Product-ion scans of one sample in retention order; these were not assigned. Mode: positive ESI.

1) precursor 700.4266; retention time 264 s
700.4196[569]
698.8942[213]
698.1097[153]
682.4280[136]
584.3452[389]
583.3395[666]
566.3211[135]
555.3473[282]
540.1884[313]
472.2589[144]
471.2585[436]
470.2639[999]
455.2794[150]
381.1549[305]
376.1930[201]
359.2235[331]
355.1968[211]
351.1196[154]
350.1149[330]
343.1999[140]
342.2010[657]
333.0922[118]
324.1318[152]
296.1360[140]
243.1711[118]
242.1470[408]
229.1486[285]
229.1161[360]

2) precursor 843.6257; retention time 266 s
843.6168[999]
841.4193[185]
840.4579[370]
840.4244[230]
840.3453[254]
840.2996[232]
839.4488[229]
838.7944[185]
834.8825[170]
811.6111[238]
773.5651[185]
760.0906[165]
745.8052[169]
663.8835[266]
651.9644[185]
583.2750[227]
542.3000[177]
537.2701[169]
472.2845[217]
446.2573[180]
432.1206[172]
373.2065[170]
366.1371[177]
329.1869[187]
256.1383[162]
185.1331[256]
129.1007[159]
116.0718[240]

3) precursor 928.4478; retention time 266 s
928.4404[999]
926.8821[112]
926.6537[129]
926.5108[123]
926.1273[130]
926.0065[130]
925.7055[106]
924.0281[212]
918.7557[108]
843.3596[162]
812.8827[121]
800.4427[312]
783.4069[109]
782.5104[107]
782.4160[291]
745.4464[125]
745.4003[114]
706.6889[112]
693.8698[106]
687.3460[146]
628.2564[109]
486.2971[185]
483.2884[112]
446.2608[119]
280.1376[130]
279.1251[175]
229.1570[248]
216.1483[107]

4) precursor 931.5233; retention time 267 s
931.5272[999]
928.9446[258]
928.7103[122]
928.4521[409]
928.1943[334]
927.9504[240]
927.7104[134]
800.4315[174]
783.4076[124]
782.4174[561]
746.4289[161]
745.4249[295]
687.3404[274]
670.3443[167]
669.3414[335]
600.3137[259]
559.3467[364]
543.2858[149]
487.2751[229]
486.2733[443]
430.2064[111]
428.2539[113]
410.2421[133]
374.1954[163]
373.1866[847]
297.1565[118]
240.1337[115]
159.0886[372]

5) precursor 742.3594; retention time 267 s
742.3615[999]
740.3699[261]
739.3662[129]
738.6541[129]
735.2817[135]
717.9446[165]
708.3740[133]
703.3572[151]
689.4902[130]
681.3639[148]
646.0817[161]
630.0641[121]
623.2678[145]
621.3277[142]
612.2830[264]
560.2867[121]
520.3593[144]
465.2085[286]
435.1687[143]
352.1312[178]
263.1371[132]
255.0506[116]
233.1486[160]
230.1527[129]
229.1248[192]
217.1196[126]
215.1383[229]
201.1245[119]

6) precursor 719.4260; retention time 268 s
717.4005[112]
716.8878[117]
708.3853[106]
704.3820[98]
702.3848[111]
697.7563[104]
688.4273[112]
675.1200[102]
655.3320[102]
638.5118[124]
572.3354[140]
571.3299[153]
556.3284[149]
553.7202[100]
487.2268[99]
472.2572[316]
433.7723[121]
432.1675[112]
427.2420[120]
417.1836[104]
385.7333[98]
359.1697[291]
342.2034[117]
263.1418[186]
246.0807[122]
229.1543[999]
228.1388[114]
215.1447[119]

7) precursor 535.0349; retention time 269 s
535.0328[99]
366.9821[31]
350.9758[35]
349.9742[62]
348.9761[463]
347.9670[83]
320.9950[31]
319.9916[100]
311.9690[47]
304.9837[52]
303.9904[148]
302.9883[999]
301.9774[173]
300.9898[48]
294.9553[43]
293.9578[105]
278.9879[61]
277.9802[41]
260.9842[22]
201.9612[42]
188.0725[256]
183.9503[33]
144.0805[41]
142.0698[29]
136.0758[25]
86.0965[31]

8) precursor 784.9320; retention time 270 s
784.9270[984]
782.3727[125]
776.4373[125]
719.8969[116]
703.4036[122]
702.8937[750]
702.3880[428]
689.3973[142]
688.3892[245]
678.8612[153]
646.3549[578]
645.8480[627]
589.8099[119]
589.3069[258]
572.3446[145]
554.3291[284]
427.2776[146]
426.2704[350]
409.2444[117]
341.2188[158]
327.2008[112]
313.1867[999]
285.1859[220]
280.1708[148]
279.1700[602]
214.1190[576]
186.1240[481]
166.0869[217]

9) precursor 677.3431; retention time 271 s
677.3387[999]
675.4951[161]
675.1084[125]
674.8893[108]
668.8389[168]
668.3396[99]
659.8265[135]
611.8094[102]
577.8247[125]
576.8244[103]
565.3083[234]
564.3178[226]
503.2630[115]
448.2190[157]
418.2390[104]
399.2406[119]
350.1521[284]
349.1499[748]
332.1255[98]
331.1365[164]
288.2002[173]
271.1794[120]
263.1423[104]
219.1502[141]
202.0787[372]
174.0850[215]
166.0848[141]
120.0786[695]

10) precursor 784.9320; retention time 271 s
784.9284[643]
783.3656[103]
742.5858[87]
702.8799[330]
702.3868[500]
688.9025[141]
647.3632[119]
646.3465[188]
645.8475[127]
637.3331[179]
633.3466[92]
605.3066[94]
582.1973[115]
555.3206[108]
554.3389[212]
539.3024[115]
457.2574[119]
426.2691[237]
313.1888[570]
293.1340[89]
284.1433[89]
279.1680[361]
229.1580[145]
215.1392[116]
214.1169[999]
187.1247[120]
186.1206[274]
166.0895[121]

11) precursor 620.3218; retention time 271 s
618.7885[222]
605.3480[166]
582.9615[165]
564.3052[209]
501.2313[280]
472.2654[178]
467.8819[229]
459.7231[192]
458.7289[171]
449.2267[246]
390.2505[204]
360.2148[287]
341.2182[404]
334.1762[534]
302.1454[209]
292.1661[178]
277.1298[190]
263.1378[287]
235.1061[236]
215.1389[304]
207.1116[999]
201.0886[197]
187.0856[215]
166.0876[166]
157.1334[295]
146.1171[178]
130.0705[214]
120.0783[214]

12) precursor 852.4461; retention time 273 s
852.4457[999]
843.3604[87]
843.1168[79]
824.6365[79]
808.9883[163]
807.9934[655]
774.3809[81]
761.7867[90]
710.9008[82]
689.4062[110]
688.6582[79]
666.3679[79]
640.3737[78]
577.6815[84]
544.2802[98]
517.6247[94]
460.3446[81]
396.2086[78]
342.1396[94]
330.1624[90]
302.1280[99]
296.1549[81]
245.1328[84]
226.1154[85]
212.1046[106]
205.1010[98]
159.0812[114]
84.0487[89]

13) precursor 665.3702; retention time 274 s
665.3754[184]
659.7089[103]
656.4877[82]
645.3419[91]
605.8325[92]
592.3486[280]
591.3488[456]
588.7970[197]
588.3363[92]
587.3258[106]
580.2873[92]
488.2640[85]
467.2728[104]
445.2479[81]
442.2659[131]
428.2878[337]
312.1642[110]
279.1672[82]
260.1960[99]
259.1070[115]
213.0858[122]
212.1038[131]
203.1327[95]
202.0861[94]
201.1210[304]
174.1288[187]
173.1271[999]
147.1129[98]

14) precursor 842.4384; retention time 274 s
842.4401[999]
840.4750[68]
839.9717[66]
838.5873[75]
833.9310[104]
803.8372[66]
791.3113[66]
760.3983[81]
759.8968[133]
746.9056[70]
704.3581[86]
703.3607[66]
681.3374[75]
680.3412[72]
675.5678[76]
672.3826[74]
615.3170[73]
584.8923[72]
497.2592[65]
399.2629[68]
389.2186[128]
365.2120[69]
341.2346[66]
312.1927[68]
296.1817[70]
279.1753[75]
276.1345[94]
183.1488[66]

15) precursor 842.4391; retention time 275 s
842.4399[999]
839.6277[93]
838.8481[95]
838.3927[99]
819.9813[96]
802.5742[125]
801.6668[102]
774.7802[91]
765.2832[113]
760.4020[303]
759.8942[125]
661.8324[97]
659.8511[95]
656.6337[97]
611.9463[89]
573.7847[88]
548.2285[94]
536.2897[149]
534.9671[99]
440.2122[97]
440.1847[87]
432.2205[128]
389.2098[168]
358.9872[90]
276.1341[169]
235.0973[113]
227.0663[114]
173.0898[99]

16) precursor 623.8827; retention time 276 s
622.0275[999]
621.6252[36]
619.1336[59]
614.2936[42]
561.3170[50]
559.8546[39]
557.7504[35]
517.3186[35]
491.2355[44]
478.6878[41]
443.2717[39]
404.1640[34]
383.1394[35]
371.1571[37]
360.8520[39]
357.1757[37]
344.2016[36]
342.1982[34]
339.1688[36]
315.2238[42]
302.1748[53]
268.0974[36]
247.1524[36]
244.0903[35]
216.1482[71]
215.1377[112]
188.1505[39]
187.1443[341]

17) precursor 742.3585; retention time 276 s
742.3536[999]
739.9969[282]
735.9000[226]
734.3582[190]
733.5930[192]
730.7460[235]
723.3484[364]
703.5617[210]
692.0934[201]
679.8602[183]
677.3307[175]
672.7711[177]
599.8417[213]
587.3112[224]
544.2943[190]
544.2430[197]
479.1906[208]
445.2735[183]
436.7138[183]
429.2232[203]
398.3147[183]
350.1883[181]
332.1558[217]
263.1289[181]
246.0915[233]
239.1662[183]
229.1550[394]
202.0905[181]

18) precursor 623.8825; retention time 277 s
622.0298[999]
619.6273[40]
579.3183[40]
571.3126[51]
548.9795[40]
525.2580[42]
505.6592[37]
486.5404[46]
477.8884[44]
473.2377[39]
456.2379[46]
450.1802[41]
444.2719[42]
415.2323[47]
408.2043[41]
394.6576[44]
341.1806[40]
328.1818[37]
247.1113[159]
239.1188[57]
219.1656[43]
215.1363[115]
201.1376[37]
187.1434[137]
185.1634[69]
159.1122[40]
136.0735[74]
129.0977[42]

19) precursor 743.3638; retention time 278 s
743.3638[999]
734.8452[108]
734.3497[88]
733.8738[112]
723.1436[93]
677.8437[194]
677.3967[102]
677.3449[213]
620.8190[90]
579.2616[173]
565.3167[100]
564.3129[411]
510.3594[104]
480.1934[162]
463.1702[122]
462.1791[144]
436.1709[87]
435.1746[102]
418.2444[99]
417.2460[152]
334.1256[84]
333.1198[411]
315.1103[107]
288.2037[100]
246.0896[458]
229.0622[103]
120.0776[92]
104.0512[107]

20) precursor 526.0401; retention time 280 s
526.0391[999]
510.3280[135]
507.2868[80]
506.2577[67]
451.1725[70]
449.2498[93]
437.5370[72]
433.7563[94]
425.2348[241]
420.0926[78]
415.2140[81]
370.9532[83]
338.1421[94]
318.1537[69]
310.2091[95]
229.1190[182]
209.0960[71]
207.1336[86]
205.0902[119]
201.1245[107]
199.1820[67]
173.1299[182]
170.0441[77]
159.0845[69]
155.0763[86]
130.9987[81]
120.0783[98]
90.0507[122]

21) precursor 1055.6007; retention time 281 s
1055.5917[999]
1041.5248[86]
1007.5119[77]
992.7891[102]
966.5549[106]
963.7891[90]
963.0029[103]
953.8463[81]
945.6850[85]
855.4818[154]
851.5214[132]
850.6687[87]
833.5301[214]
799.2391[85]
774.3595[74]
739.4313[77]
738.4435[137]
720.4020[102]
651.4065[110]
632.3626[77]
577.2141[86]
510.3246[268]
486.1798[75]
425.2405[119]
274.0857[96]
229.1480[76]
205.0853[130]
203.1416[79]

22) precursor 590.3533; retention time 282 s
510.2702[82]
509.2715[234]
492.2438[79]
443.2681[194]
442.2651[747]
441.2727[229]
440.2900[143]
425.2404[95]
411.2626[67]
343.2074[214]
342.2041[999]
341.2215[345]
326.1803[68]
325.1854[279]
297.1854[114]
280.1648[179]
231.1701[79]
230.1224[135]
229.1169[828]
228.1342[305]
227.1730[78]
212.1018[350]
201.1220[303]
200.1380[174]
185.1628[69]
184.1052[122]
167.0785[109]
86.0947[125]

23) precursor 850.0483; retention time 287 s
820.4990[83]
808.9921[201]
808.0030[999]
805.0796[82]
795.7631[87]
767.7816[85]
740.3846[87]
738.3822[94]
720.8319[137]
691.8774[106]
656.8698[85]
550.2923[99]
535.7951[99]
515.7673[101]
509.7717[85]
464.2596[85]
415.2300[94]
393.2066[93]
371.2204[81]
357.2715[91]
330.1411[105]
228.1637[85]
220.0941[99]
217.1127[81]
166.0832[133]
130.0870[93]
129.1031[131]
119.0842[85]

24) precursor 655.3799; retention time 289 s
622.3556[281]
572.3420[292]
571.3192[782]
542.2586[239]
542.2292[353]
509.2698[205]
474.2598[176]
473.2569[298]
472.2524[280]
458.2336[232]
444.2647[449]
442.2643[999]
427.2412[197]
425.2424[190]
360.1770[229]
359.1729[650]
326.1896[195]
325.1888[175]
280.1607[175]
246.0905[534]
231.1659[180]
229.1544[245]
212.1034[366]
177.1076[284]
159.0916[261]
133.0832[245]
120.0781[422]
89.0593[181]

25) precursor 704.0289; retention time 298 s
704.0270[497]
698.3571[310]
698.0272[453]
697.6806[288]
693.5698[303]
660.3486[404]
587.3172[239]
522.7995[241]
449.2190[277]
448.2205[777]
431.1917[265]
350.1576[315]
349.1535[774]
332.1316[276]
331.1357[369]
315.0951[259]
303.1507[238]
261.1264[405]
247.1479[229]
246.0949[224]
229.1516[837]
207.1112[225]
202.0797[999]
197.1249[227]
174.0876[743]
169.1328[301]
121.0818[260]
120.0836[362]

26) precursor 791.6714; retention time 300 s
791.6752[999]
789.9067[134]
789.7411[191]
789.5970[128]
788.1908[123]
786.9113[117]
783.2479[119]
764.3416[131]
761.9178[257]
761.6382[129]
755.1826[127]
705.3799[124]
704.7206[167]
667.8518[130]
650.0701[115]
606.5559[155]
605.5469[511]
603.5414[251]
600.3250[121]
562.2775[112]
527.3842[122]
484.7331[127]
366.2192[120]
333.1727[114]
240.0950[123]
229.1490[126]
203.1296[131]
113.0727[156]

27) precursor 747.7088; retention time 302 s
747.7100[999]
742.0342[155]
741.7023[116]
741.3807[75]
720.0505[103]
719.8678[133]
717.3956[70]
716.8965[137]
703.3707[152]
660.3433[117]
605.5451[70]
587.3295[77]
580.2632[71]
579.2604[142]
552.2684[71]
517.3038[128]
480.1933[81]
463.1696[71]
462.1765[141]
448.2213[89]
435.1687[100]
333.1573[72]
333.1219[287]
246.0910[452]
229.0632[179]
218.0932[101]
201.0663[75]
104.0525[287]

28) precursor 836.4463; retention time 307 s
834.4659[640]
833.9702[999]
832.6658[89]
828.3746[78]
825.4386[97]
820.6888[89]
815.1752[80]
780.3461[84]
775.4708[289]
775.4144[89]
774.3694[81]
747.4172[93]
681.2333[83]
663.3881[77]
662.4683[107]
662.3878[252]
564.3306[86]
563.3784[97]
563.3232[115]
452.2363[84]
450.2323[460]
440.2167[84]
369.1727[74]
322.1503[103]
304.1157[90]
234.1230[247]
129.1046[189]
84.0420[75]

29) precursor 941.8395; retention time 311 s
941.8487[999]
939.7715[356]
937.4843[366]
883.8085[307]
837.4314[366]
828.4454[284]
817.0886[320]
789.3901[441]
785.3625[349]
776.9261[317]
775.4926[268]
759.9714[330]
717.8383[268]
717.3301[372]
693.8542[336]
663.4370[340]
662.4014[327]
662.3378[300]
657.3313[287]
563.3062[297]
561.8087[294]
534.2809[313]
450.2326[836]
322.1409[297]
263.1329[317]
214.1271[317]
203.1175[340]
86.0958[434]

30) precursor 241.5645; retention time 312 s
211.0949[85]
206.0585[76]
191.0337[138]
190.0320[999]
179.1228[77]
179.0719[70]
178.0291[248]
176.0170[89]
173.0736[188]
168.0585[687]
167.0406[73]
161.0688[99]
155.0222[68]
155.0039[80]
146.0658[85]
143.1042[94]
143.0329[88]
142.0670[292]
142.0347[79]
140.0516[129]
139.0837[67]
139.0320[80]
131.0706[100]
127.0435[193]
126.0383[111]
121.0506[96]
114.0366[145]
102.0414[119]

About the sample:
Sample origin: Homo sapiens
Mass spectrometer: maXis
Extract: ethyl acetate and methanol
Clinical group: cystic fibrosis
Material: sputum
Method: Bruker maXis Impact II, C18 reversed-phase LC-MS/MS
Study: Longitudinal CF Sputum Samples
Accession: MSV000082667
